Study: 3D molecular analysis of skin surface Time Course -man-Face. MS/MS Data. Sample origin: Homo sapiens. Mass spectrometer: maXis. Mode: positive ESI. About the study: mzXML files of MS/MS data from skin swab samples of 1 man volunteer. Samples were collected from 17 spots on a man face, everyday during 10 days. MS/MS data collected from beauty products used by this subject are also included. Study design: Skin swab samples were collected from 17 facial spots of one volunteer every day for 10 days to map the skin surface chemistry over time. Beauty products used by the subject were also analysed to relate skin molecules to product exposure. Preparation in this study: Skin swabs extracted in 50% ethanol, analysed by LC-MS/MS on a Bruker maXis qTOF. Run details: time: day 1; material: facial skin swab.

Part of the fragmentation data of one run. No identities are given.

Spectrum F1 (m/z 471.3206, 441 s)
strong (>30%): 469.2887 468.7892 438.2872 413.2945 373.7366 373.2095 267.9240 232.1305 210.1146 188.1013 177.1170 166.0893 157.0950 133.1031 133.0840
medium (5-30%): 438.7859 351.2051 308.7258 254.1420 243.1472 164.0172 155.1008

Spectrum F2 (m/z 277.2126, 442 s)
strong (>30%): 277.2140
medium (5-30%): 255.1340 246.0887 237.7771 205.1852 181.0516 167.1055 131.0810

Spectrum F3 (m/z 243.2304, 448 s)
strong (>30%): 243.2308 150.1294 97.1124
medium (5-30%): 220.9931 220.1921 201.1739 200.2378 188.1714 187.1698 160.8490 139.1049 138.1394 127.1102 125.0950 123.1188 121.0955 103.0794 95.0891

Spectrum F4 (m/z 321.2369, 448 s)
strong (>30%): 321.2394
medium (5-30%): 319.3004 319.2278 319.1388 317.9310 299.1874 280.7230 277.2235 276.2393 265.2592 193.1538 179.1366 162.1313 161.9438 147.1159 145.1287 123.1166 121.1042 117.8498 105.0692 104.0577 97.0300

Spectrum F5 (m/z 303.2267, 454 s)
strong (>30%): 303.2258
medium (5-30%): 301.1184 285.2731 281.2034 273.1025 268.1977 267.0841 235.1635 235.1391

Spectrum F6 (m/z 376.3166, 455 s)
strong (>30%): 376.3180
medium (5-30%): 333.0103 330.1581 311.0240 310.1331 200.0406 176.9986
weak (<5%): 193.0126

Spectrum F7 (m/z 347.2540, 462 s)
strong (>30%): 347.2552
medium (5-30%): 345.2401
weak (<5%): 337.9680 332.2408 311.1924 309.3694 309.2014 303.2424 264.2520 260.7083 260.1173 222.0239 219.8285 202.1149 195.1114 192.0571 151.0990 150.8227 144.0660 142.9811 136.1629 87.0920

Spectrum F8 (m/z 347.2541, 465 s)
strong (>30%): 347.2549
medium (5-30%): 345.2375
weak (<5%): 343.9803 332.3277 329.1750 321.1362 317.2852 309.2923 307.2829 284.1578 279.1177 270.2449 267.2595 249.1169 225.1665 217.9972 211.1867 172.8684 168.8051 157.0150 117.0064 101.8504

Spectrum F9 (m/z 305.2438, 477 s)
strong (>30%): 305.2428
medium (5-30%): 277.8557 246.7915 149.1189 115.1302
weak (<5%): 284.1277 194.8890 135.0758

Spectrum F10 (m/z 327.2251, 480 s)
strong (>30%): 327.2258
medium (5-30%): 325.2117 318.0198 311.2733 303.2326 299.2557 288.3436 286.2251 266.2515 261.2229 259.1586 239.2341 235.9608 217.1900 139.0744 109.1030 95.0872
weak (<5%): 325.2731 310.3611 257.0419 185.1586 116.8580

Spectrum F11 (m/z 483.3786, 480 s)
strong (>30%): 483.3812 481.3658
medium (5-30%): 481.5468 481.2935 481.1757 480.5428 480.3160 467.3755 465.2695 464.4199 463.3654 463.2069 452.3146 433.2147 420.3703 382.3115 342.7009 278.6892 211.1378 210.1124 183.1034 151.0820

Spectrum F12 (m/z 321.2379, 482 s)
strong (>30%): 321.2399
medium (5-30%): 319.7078 319.2276 305.2108 278.2209 208.9139 191.7925 184.8824 169.0355 137.8916 97.9772
weak (<5%): 278.3337

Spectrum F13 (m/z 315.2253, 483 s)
strong (>30%): 315.2270
medium (5-30%): 313.3801 312.3592 312.1657 277.2125 273.2701 272.2676 271.2628 265.8105 227.1030 216.1850 149.0777 131.0058 111.0771
weak (<5%): 312.2185 298.7812 286.1172 165.0587

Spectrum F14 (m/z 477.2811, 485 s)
strong (>30%): 477.2863 397.3299
medium (5-30%): 475.3749 475.3208 474.3218 446.9381 444.3583 432.8710 400.3449 400.0238 399.3417 398.3344 387.2540 351.2162 348.1607 277.1630 253.0435 229.9825 226.9488 202.0924 199.1522 185.8607

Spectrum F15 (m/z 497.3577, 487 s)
strong (>30%): 497.3629 495.3533 439.3166 395.2849 381.2777
medium (5-30%): 470.2884 465.3123 413.3139 399.2835 382.2869 378.1936 362.9243 345.2437 328.2479 326.2604 302.1898 287.1989 243.2402 233.2081 206.0671 142.9433 108.0915

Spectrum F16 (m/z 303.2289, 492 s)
strong (>30%): 303.2268 265.2130 209.1496
medium (5-30%): 301.1311 283.2860 261.2188 254.8667

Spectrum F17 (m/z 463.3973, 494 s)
strong (>30%): 461.4152 461.3687 461.3307 461.2556 460.8239 460.3413 442.4388 419.3751 417.9986 398.3218 397.2248 361.9154 353.2294 321.2007 313.3062 240.1584 239.2433 239.1519 201.1231 155.1850 143.8225 125.1299

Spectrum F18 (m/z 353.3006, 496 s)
strong (>30%): 353.3019
medium (5-30%): 351.2717 332.2943 331.3025 330.8816 313.3009 310.2941 307.2585 288.9249 247.2701 244.1286 209.1900 155.1454 135.1127 117.9945 97.0436
weak (<5%): 351.1972 333.0791 296.2749 263.0335 258.0126 233.8710

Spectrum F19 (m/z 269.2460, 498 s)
strong (>30%): 267.1584 267.1194 251.2700 223.2085 207.1711 205.1934 203.0580 143.1071 139.1140 136.0559 135.1150 83.9119
medium (5-30%): 267.0934 255.8590 244.8691 150.0657

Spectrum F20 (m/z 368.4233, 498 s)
strong (>30%): 368.4242
medium (5-30%): 366.1032 361.3850 332.3275 309.9995 303.2248 301.1834 299.1869 97.1004

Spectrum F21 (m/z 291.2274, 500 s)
strong (>30%): 291.2266 158.9641
medium (5-30%): 289.2130 289.1724
weak (<5%): 141.0814

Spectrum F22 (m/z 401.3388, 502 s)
strong (>30%): 401.3378
medium (5-30%): 399.2471 383.3329 378.2938 369.3702 365.3344 339.1982 299.7242 286.3123 279.2173 271.8766 261.1388 229.1529 212.1769 199.1013 197.1236 175.0997 165.1250 157.1072 156.1060 135.0502 119.0974

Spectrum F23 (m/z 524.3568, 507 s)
strong (>30%): 524.3611
weak (<5%): 522.6609 522.5853 522.2742 521.9911 521.8968 521.3588 508.0630 506.4404 500.3184 490.8105 459.3384 388.2925 340.2845 273.2438 272.8196 269.2449 269.1730 233.1808 215.1183 122.0962 117.0926

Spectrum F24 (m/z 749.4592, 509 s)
strong (>30%): 749.4694 747.6855 747.5490 747.4933 746.8900 746.4821 745.5463 712.4793 692.6969 643.9543 618.7455 613.7463 611.3081 608.8796 540.8896 529.3660 492.3679 391.2431 368.9383 261.1422 226.9439 217.0754

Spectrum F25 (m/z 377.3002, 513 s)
strong (>30%): 377.3008
medium (5-30%): 375.2456 375.1724 373.8744 341.1288 337.9200 306.8960 290.2557 277.0531 264.2451 250.8663 242.9233 173.1169 158.9712
weak (<5%): 372.2061 272.7698 264.8375 213.0155

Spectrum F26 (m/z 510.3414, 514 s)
strong (>30%): 510.3447
medium (5-30%): 508.6774 499.3652 492.0450 491.3256 468.3689 467.3509 425.3912 414.1493 342.2766 334.7044 297.2194 289.2315 233.1870 231.1979 219.0413 185.1277 177.1281 175.1326 173.1546 165.9751
weak (<5%): 117.0902

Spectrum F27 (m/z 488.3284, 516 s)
strong (>30%): 488.3322
medium (5-30%): 486.3764 485.7925 485.3950 485.3452 479.2043 421.3175 362.9271 226.9501 221.1677 218.0620 207.1399 159.0844

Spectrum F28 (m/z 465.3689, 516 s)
strong (>30%): 465.3728 463.2355 355.1810
medium (5-30%): 463.3867 463.3389 463.1469 462.2906 461.4480 425.3469 411.2430 399.2717 397.2183 387.2774 299.0703 263.1241 241.2114 206.0757 125.0075

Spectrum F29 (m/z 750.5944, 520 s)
strong (>30%): 748.5260 747.5486 747.5079 668.3615 466.2816 414.2524 413.2642 343.2600 226.9490
medium (5-30%): 748.4445 748.0135 731.4345 728.3213 685.4280 501.3723 442.1276 413.1408 365.1296 362.9296 340.1769 241.1364 158.9534

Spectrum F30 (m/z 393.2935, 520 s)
strong (>30%): 393.2970 391.3257 391.2499 350.8123 280.1654 279.1735 258.9879 241.1951 241.1456 167.0278 159.1140 149.0275 130.0776 119.0885 117.0664
medium (5-30%): 391.1397 277.1222 226.9433 178.9895 147.1106 133.0980 128.0675

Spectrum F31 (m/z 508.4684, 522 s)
strong (>30%): 508.4729 490.4631 298.2636 280.2642
medium (5-30%): 444.3445 438.3113 417.1964 408.1763 390.1841 385.2620 371.2388 362.9186 347.0058 301.2833 300.9172 287.1882 284.2647 270.2430 263.2376 239.2581 238.2586 200.1105

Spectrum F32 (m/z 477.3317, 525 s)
strong (>30%): 477.3309
medium (5-30%): 475.3780 475.3265 475.2565 474.8010 474.3528 474.2157 465.2480 458.2896 444.4212 417.9905 409.1953 408.2336 403.0267 391.3379 366.8962 345.3514 345.2219 270.9803 252.2557 226.9651 225.1577

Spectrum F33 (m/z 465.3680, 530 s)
strong (>30%): 465.3693
medium (5-30%): 463.3285 463.1895 459.8716 447.4054 429.9027 428.2784 426.3365 425.3494 424.0588 423.3173 388.1708 374.4100 352.0969 338.9640 329.2546 323.9458 270.9883 232.1243 158.9614 143.0644 107.9715

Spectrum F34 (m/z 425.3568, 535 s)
strong (>30%): 425.3601
medium (5-30%): 423.8293 423.3404 423.2068 422.3356 419.8723 386.1618 385.2472 362.3281 339.2975 334.7085 330.9324 257.2332 218.9209 148.1169 90.9394

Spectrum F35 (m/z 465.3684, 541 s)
strong (>30%): 465.3728
medium (5-30%): 429.2519 354.1771
weak (<5%): 463.7646 463.3668 463.3061 461.7780 460.4532 458.2776 450.7801 448.0502 446.1649 436.4609 436.0826 401.0201 365.7350 303.0629 291.9205 263.2602 233.0627 230.9134 178.9691

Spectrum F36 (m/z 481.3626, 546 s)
strong (>30%): 481.3624 442.3071 424.3433 424.3166 423.3246 216.9113
medium (5-30%): 479.2431 478.3547 442.3715 441.3298 441.2873 427.8418 407.2929 405.3031 365.2804 315.1582 285.1753 277.1362 226.9499 217.0256 215.1970 207.8823

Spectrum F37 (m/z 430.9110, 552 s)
strong (>30%): 226.9515
medium (5-30%): 429.3658 429.3202 428.2119 395.7830 365.1136 323.8987 295.0871 294.9378 243.9667 238.1175 227.9517 227.0276 219.8580 179.2188 158.9605 81.0901 81.0596
weak (<5%): 428.3395 362.9226 236.0123 140.8613

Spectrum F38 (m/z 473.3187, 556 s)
strong (>30%): 473.3236
medium (5-30%): 436.3147 408.1533 360.3270 336.9194 253.1036 245.0970 211.0539 202.0811 202.0573 200.0632 189.0297 186.0371 185.0395 175.0552 162.0042 152.0105 150.0076 149.0000 135.0019 132.0060 131.0013
